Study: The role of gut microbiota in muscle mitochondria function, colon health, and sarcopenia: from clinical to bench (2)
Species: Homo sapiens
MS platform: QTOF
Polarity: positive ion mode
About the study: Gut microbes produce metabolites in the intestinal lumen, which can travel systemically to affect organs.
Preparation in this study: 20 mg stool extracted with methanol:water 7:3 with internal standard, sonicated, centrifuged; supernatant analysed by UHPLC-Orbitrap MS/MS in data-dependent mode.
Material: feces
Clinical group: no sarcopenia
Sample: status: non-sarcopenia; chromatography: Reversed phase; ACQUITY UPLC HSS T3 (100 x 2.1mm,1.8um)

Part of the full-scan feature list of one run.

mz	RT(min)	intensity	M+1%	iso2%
126.1	1.44	2.8e3	-	-
217.2	1.44	2.7e3	11	-
84.1	1.44	2.5e3	-	-
203.1	1.45	2.2e4	7	-
185.1	1.46	1.2e4	8	-
225.1	1.46	5.5e3	7	-
99.0	1.47	4.4e4	-	-
160.1	1.47	6.6e3	-	-
84.1	1.47	2.5e3	-	-
922.0	1.49	1.8e5	-	-
434.2	1.49	9.6e4	13	5
228.2	1.49	6.3e3	14	-
182.1	1.50	1.2e4	8	5
922.0	1.57	1.8e5	-	-
99.0	1.59	5.0e4	-	-
264.1	1.60	4.9e3	13	-
260.2	1.63	2.3e3	-	-
114.9	1.65	8.4e3	-	-
156.0	1.65	5.7e3	-	-
99.0	1.66	5.6e4	-	-
174.0	1.66	1.2e4	3	-
174.1	1.66	2.9e3	13	-
203.1	1.67	2.3e3	-	-
260.2	1.67	3.4e3	15	-
215.0	1.69	3.4e3	11	-
160.1	1.69	2.8e3	-	-
136.1	1.70	1.6e4	6	-
140.0	1.70	7.1e3	11	-
150.1	1.70	5.5e3	9	-
203.1	1.70	3.9e3	13	-
272.2	1.70	2.2e3	21	-
268.1	1.71	9.9e4	7	1
72.9	1.71	3.8e3	-	-
224.1	1.72	4.6e3	11	-
206.1	1.72	2.9e3	12	-
132.1	1.72	2.8e3	-	-
157.0	1.76	4.6e3	8	-
131.1	1.76	4.6e3	-	-
72.1	1.77	2.4e3	-	-
173.1	1.78	3.5e4	6	-
195.1	1.78	1.1e4	8	-
131.1	1.78	7.6e3	-	-
114.1	1.78	5.6e3	9	-
86.1	1.79	1.1e4	5	4
252.1	1.79	2.6e3	-	-
173.2	1.80	1.5e5	6	1
166.1	1.80	8.5e4	6	-
156.1	1.80	4.3e3	11	-
264.1	1.81	3.4e3	15	-
107.0	1.81	2.7e3	-	-
120.1	1.81	1.3e5	5	-
253.2	1.81	1.8e4	10	-
103.1	1.81	1.0e4	-	-
131.0	1.81	3.8e3	-	-
159.0	1.81	3.0e3	-	-
77.0	1.81	2.8e3	-	-
191.1	1.85	3.3e3	11	-
160.1	1.86	3.1e3	12	-
99.0	1.86	5.3e4	-	-
272.2	1.86	1.9e4	10	2
167.1	1.86	3.9e3	-	-
205.1	1.86	2.8e3	-	-
233.1	1.88	3.4e3	12	-
400.1	1.90	3.5e3	17	-
122.1	1.96	1.9e4	5	-
273.0	1.96	3.1e3	11	-
82.1	1.96	2.2e3	-	-
100.1	1.96	5.1e5	3	-
198.0	1.96	1.4e4	7	3
199.1	1.96	3.7e3	10	20
297.1	1.96	3.2e3	14	-
273.1	1.97	2.5e3	14	-
279.1	2.01	3.4e3	12	10
231.2	2.01	5.4e3	12	-
217.1	2.01	3.8e3	11	-
448.2	2.02	2.9e3	21	10
99.0	2.03	5.1e4	-	-
217.1	2.03	5.8e3	8	-
195.1	2.03	3.7e3	-	-
182.1	2.03	3.7e3	10	-
160.1	2.03	3.0e3	8	-
220.1	2.06	2.8e4	6	1
242.1	2.06	1.0e4	9	-
203.2	2.06	4.9e3	-	-
79.0	2.07	8.9e3	-	-
354.2	2.08	1.3e4	12	7
99.0	2.09	5.4e4	-	-
319.1	2.11	3.4e3	15	-
229.2	2.11	2.9e3	-	-
99.0	2.16	5.2e4	-	-
173.2	2.16	4.9e3	-	-
231.2	2.17	2.0e4	11	-
203.2	2.18	3.4e3	-	-
86.1	2.18	2.2e3	-	-
173.2	2.19	1.6e4	8	-
196.1	2.22	5.8e3	11	-
111.0	2.22	2.8e3	-	-
222.1	2.24	4.9e3	15	-
188.1	2.25	5.7e3	7	-
245.1	2.25	2.9e3	-	-
185.1	2.26	2.3e3	-	-
162.1	2.26	1.2e4	7	-
208.1	2.26	8.5e3	-	-
230.0	2.26	5.2e3	-	-
209.1	2.28	6.4e4	-	-
128.1	2.28	9.1e3	9	-
395.3	2.28	5.2e3	16	-
187.1	2.29	2.1e5	5	-
145.1	2.29	3.1e4	6	-
86.1	2.29	1.1e4	5	-
105.1	2.31	1.7e4	9	-
308.2	2.31	3.6e3	18	-
275.1	2.31	2.5e3	-	-
159.0	2.31	2.7e3	-	-
122.1	2.32	7.8e3	11	-
99.0	2.33	4.5e4	-	-
267.2	2.35	2.2e4	10	-
210.1	2.35	7.2e3	12	-
192.1	2.35	6.2e3	-	-
157.0	2.36	3.2e3	-	-
193.1	2.36	2.8e3	-	-
188.1	2.38	1.5e4	10	-
205.1	2.38	9.9e3	10	-
261.1	2.39	2.4e4	7	-
239.1	2.39	1.6e4	9	-
159.0	2.39	2.7e3	-	-
231.2	2.40	4.8e3	-	-
154.0	2.42	8.2e3	5	-
222.1	2.42	3.9e3	-	-
159.0	2.42	2.8e3	-	-
922.0	2.43	1.6e5	-	-
200.0	2.43	1.3e4	7	25
156.0	2.43	2.5e3	-	-
923.0	2.45	1.6e4	-	-
99.0	2.46	4.7e4	-	-
249.1	2.47	2.4e3	19	-
187.2	2.50	9.3e4	7	-
86.1	2.50	5.5e3	-	-
170.2	2.50	2.3e3	-	-
350.2	2.50	3.0e3	20	-
157.0	2.52	3.1e3	-	-
100.1	2.53	3.6e3	-	-
159.0	2.53	2.5e3	-	-
265.2	2.55	2.7e3	18	-
400.2	2.60	1.3e4	12	-
245.2	2.61	4.8e3	12	-
319.1	2.61	2.7e3	17	-
350.2	2.61	2.6e3	23	-
159.0	2.63	2.8e3	-	-
305.2	2.66	3.0e4	8	2
300.2	2.66	1.6e4	9	-
283.2	2.66	1.1e4	11	-
272.2	2.70	5.3e3	14	-
201.2	2.70	3.4e4	10	-
86.1	2.70	2.4e3	-	-
223.1	2.71	1.1e4	9	-
145.1	2.71	4.3e3	-	-
99.0	2.73	4.1e4	-	-
101.9	2.74	2.7e3	-	-
245.2	2.75	4.9e3	13	13
114.1	2.76	4.5e3	8	7
314.2	2.76	3.5e3	17	-
144.1	2.80	1.8e4	9	-
161.1	2.80	2.3e3	-	-
99.0	2.80	3.9e4	-	-
298.1	2.80	9.4e3	10	-
196.1	2.83	2.7e3	-	-
157.0	2.83	2.7e3	-	-
238.2	2.83	2.4e3	-	-
256.2	2.84	4.6e5	11	1
295.2	2.85	2.9e3	14	-
99.0	2.86	3.7e4	-	-
157.0	2.87	2.8e3	-	-
344.2	2.89	1.9e4	11	-
349.2	2.89	1.3e4	11	-
327.2	2.89	3.7e3	12	-
234.1	2.93	7.8e3	10	-
256.1	2.93	4.3e3	-	-
162.1	2.95	8.6e3	8	-
208.1	2.95	5.6e3	-	-
230.0	2.95	4.1e3	19	-
266.2	2.96	2.5e3	-	-
245.2	2.99	3.0e3	14	-
433.2	3.01	6.8e3	14	-
428.2	3.01	4.4e3	16	-
110.1	3.04	1.4e4	7	-
185.1	3.04	4.0e3	7	-
113.1	3.04	2.6e3	-	-
82.1	3.04	2.4e3	-	-
366.2	3.04	2.6e3	17	-
388.3	3.08	2.0e4	12	-
393.2	3.08	1.0e4	13	-
231.1	3.08	5.1e3	15	-
158.1	3.08	2.3e3	-	-
295.1	3.10	6.0e3	12	6
99.0	3.11	3.2e4	-	-
180.1	3.11	9.1e3	8	-
121.1	3.11	7.4e3	7	5
99.0	3.14	3.3e4	-	-
157.0	3.16	2.4e3	-	-
99.0	3.19	3.3e4	-	-
477.2	3.19	2.4e4	13	3
472.3	3.19	2.4e4	14	2
342.2	3.19	4.8e3	23	-
432.3	3.24	3.2e4	9	2
437.2	3.24	1.3e4	13	-
215.2	3.24	2.6e3	-	-
99.0	3.25	3.1e4	-	-
258.2	3.27	4.0e3	13	-
388.2	3.28	7.2e3	17	-
235.2	3.31	8.9e5	12	-
86.1	3.32	4.0e4	4	-
257.2	3.32	4.4e3	-	-
521.3	3.34	5.1e4	14	2
516.3	3.34	4.6e4	14	2
537.2	3.34	2.7e3	18	-
393.2	3.37	4.4e3	17	-
476.3	3.39	6.5e4	12	2
481.3	3.39	2.4e4	13	2
497.2	3.39	2.9e3	23	-
560.3	3.44	4.6e4	33	4
577.2	3.44	1.0e4	19	7
560.3	3.46	9.6e4	16	2
581.3	3.46	3.7e3	23	12
565.3	3.47	6.3e4	15	2
99.0	3.47	2.7e4	-	-
516.3	3.48	2.9e3	23	-
184.1	3.48	3.0e3	-	-
520.3	3.51	1.1e5	14	2
525.3	3.51	2.9e4	15	2
541.3	3.51	4.0e3	21	-
146.1	3.53	2.2e4	9	-
214.0	3.53	9.8e3	11	-
192.1	3.53	8.1e3	10	-
230.0	3.53	2.9e3	-	-
174.1	3.53	2.8e3	14	-
323.2	3.55	5.1e3	17	-
345.1	3.55	2.6e3	-	-
648.4	3.55	2.2e3	30	-
99.0	3.56	2.3e4	-	-
417.2	3.56	2.4e3	23	-
604.4	3.58	1.3e5	18	2
609.3	3.58	6.6e4	17	3
625.3	3.58	4.6e3	26	10
560.3	3.60	3.5e3	21	-
99.0	3.61	2.4e4	-	-
564.4	3.63	1.2e5	15	2
569.3	3.63	3.9e4	17	3
585.3	3.63	4.7e3	21	-
360.2	3.63	2.9e3	-	-
427.2	3.65	4.2e3	18	-
692.4	3.65	2.8e3	22	-
323.2	3.67	3.7e3	17	-
345.1	3.67	3.6e3	18	-
648.4	3.68	1.3e5	20	2
653.3	3.68	6.1e4	18	3
669.3	3.68	4.8e3	25	11
604.4	3.71	3.6e3	24	-
99.0	3.72	2.3e4	-	-
608.4	3.73	1.2e5	18	2
613.3	3.73	3.8e4	15	3
629.3	3.73	4.4e3	21	-
886.5	3.75	2.3e3	37	-
692.4	3.78	1.0e5	21	3
697.4	3.78	4.0e4	19	4
713.3	3.78	3.9e3	23	11
266.1	3.79	2.2e3	15	-
652.4	3.82	7.9e4	20	3
657.4	3.82	2.2e4	18	4
476.8	3.82	4.3e3	16	-
930.5	3.82	4.2e3	33	9
648.4	3.82	3.0e3	27	-
474.3	3.83	4.3e3	16	-
673.3	3.83	2.8e3	27	11
757.4	3.86	2.5e3	26	-
736.4	3.87	6.2e4	23	3
741.4	3.87	2.5e4	23	4
379.7	3.87	3.1e3	-	-
377.2	3.87	2.6e3	12	-
501.3	3.88	2.2e3	-	-
498.8	3.88	9.8e3	12	-
496.3	3.88	9.5e3	17	4
974.6	3.88	7.9e3	31	9
496.8	3.88	4.7e3	-	-
979.5	3.88	4.0e3	36	11
499.3	3.88	3.5e3	9	-
257.1	3.89	2.7e3	-	-
696.4	3.91	4.7e4	19	3
701.4	3.91	1.2e4	22	5
401.2	3.91	2.3e3	-	-
359.7	3.92	2.4e3	-	-
350.1	3.93	7.3e3	15	-
355.1	3.93	6.7e3	15	-
520.8	3.94	1.8e4	12	-
785.4	3.94	1.5e4	23	5
1023.6	3.94	6.9e3	34	8
401.7	3.94	6.7e3	11	-
523.3	3.94	6.6e3	14	-
404.2	3.94	3.0e3	12	-
523.8	3.94	2.8e3	-	-
402.2	3.94	2.3e3	-	-
780.5	3.95	3.3e4	22	4
518.3	3.95	1.5e4	13	5
1018.6	3.95	1.1e4	35	8
521.3	3.95	7.6e3	8	-
518.8	3.95	6.9e3	7	-
399.2	3.95	4.7e3	11	-
740.5	3.98	2.2e4	23	4
745.4	3.98	5.3e3	26	-
379.2	3.98	2.2e3	-	-
540.3	4.00	2.6e4	13	2
542.8	4.00	2.2e4	13	-
1062.6	4.00	1.8e4	32	7
540.8	4.00	1.1e4	8	-
543.3	4.00	9.7e3	8	-
1067.6	4.00	8.2e3	36	9
545.8	4.00	2.6e3	-	-
550.8	4.00	2.6e3	27	-
531.8	4.00	2.4e3	18	-
545.3	4.01	4.9e3	17	-
367.1	4.01	2.4e3	22	-
824.5	4.02	1.9e4	27	5
829.4	4.02	5.6e3	29	7
421.3	4.02	3.0e3	-	-
423.7	4.02	2.7e3	-	-
562.3	4.06	3.8e4	12	1
564.8	4.06	3.2e4	13	-
562.8	4.06	1.6e4	9	-
565.3	4.06	1.5e4	7	-
784.5	4.06	9.1e3	18	5
567.3	4.06	6.2e3	19	-
572.8	4.06	3.7e3	23	-
567.8	4.06	3.3e3	8	-
789.4	4.06	2.6e3	32	-
553.8	4.06	2.2e3	24	-
146.1	4.07	5.7e3	13	-
868.5	4.09	7.8e3	29	7
359.2	4.09	4.4e3	17	-
337.2	4.09	2.9e3	16	-
873.5	4.09	2.5e3	33	-
182.1	4.09	2.2e3	-	-
584.4	4.11	4.1e4	15	1
586.8	4.11	3.1e4	15	-
584.9	4.11	1.9e4	7	-
587.3	4.11	1.6e4	8	-
589.3	4.11	6.3e3	19	-
594.8	4.11	3.8e3	23	-
589.8	4.11	3.2e3	10	-
243.1	4.12	2.5e3	-	-
828.5	4.13	3.9e3	27	-
606.4	4.16	4.4e4	17	1
608.8	4.16	3.9e4	16	1
606.9	4.16	2.3e4	8	-
609.3	4.16	1.9e4	7	-
616.8	4.16	4.6e3	28	-
912.5	4.16	2.9e3	31	-
617.3	4.16	2.6e3	20	-
611.3	4.17	8.7e3	20	-
611.8	4.17	4.7e3	10	-
619.3	4.17	2.4e3	27	-
633.8	4.20	5.9e3	13	-
639.3	4.20	3.0e3	20	-
628.4	4.21	4.9e4	16	1
630.9	4.21	4.2e4	18	1
628.9	4.21	2.5e4	8	-
631.4	4.21	2.1e4	9	-
633.3	4.21	1.0e4	22	-
638.8	4.21	4.8e3	32	-
641.3	4.21	2.6e3	27	-
650.4	4.25	4.5e4	17	1
652.9	4.25	4.1e4	17	1
650.9	4.25	2.6e4	9	-
653.4	4.25	2.2e4	8	-
655.4	4.25	9.6e3	21	-
655.9	4.25	5.7e3	10	-
660.9	4.25	4.6e3	34	-
661.4	4.25	2.6e3	20	-
663.3	4.25	2.3e3	34	-
99.0	4.27	1.7e4	-	-
719.9	4.27	2.2e3	-	-
218.2	4.28	2.9e3	12	-
672.4	4.29	4.4e4	19	1
674.9	4.29	4.1e4	19	1
672.9	4.29	2.5e4	10	-
675.4	4.29	2.2e4	9	-
683.4	4.29	3.0e3	17	-
685.4	4.29	2.3e3	31	-
677.4	4.30	8.8e3	22	-
677.9	4.30	5.1e3	14	-
682.9	4.30	4.2e3	33	-
741.9	4.32	2.4e3	-	-
694.4	4.33	3.5e4	19	2
696.9	4.33	3.2e4	20	1
694.9	4.33	2.0e4	8	-
697.4	4.33	1.9e4	10	-
699.4	4.33	8.3e3	24	-
699.9	4.33	4.7e3	11	-
704.9	4.33	3.5e3	37	-
89.1	4.34	3.4e3	-	-
185.1	4.36	5.7e4	5	-
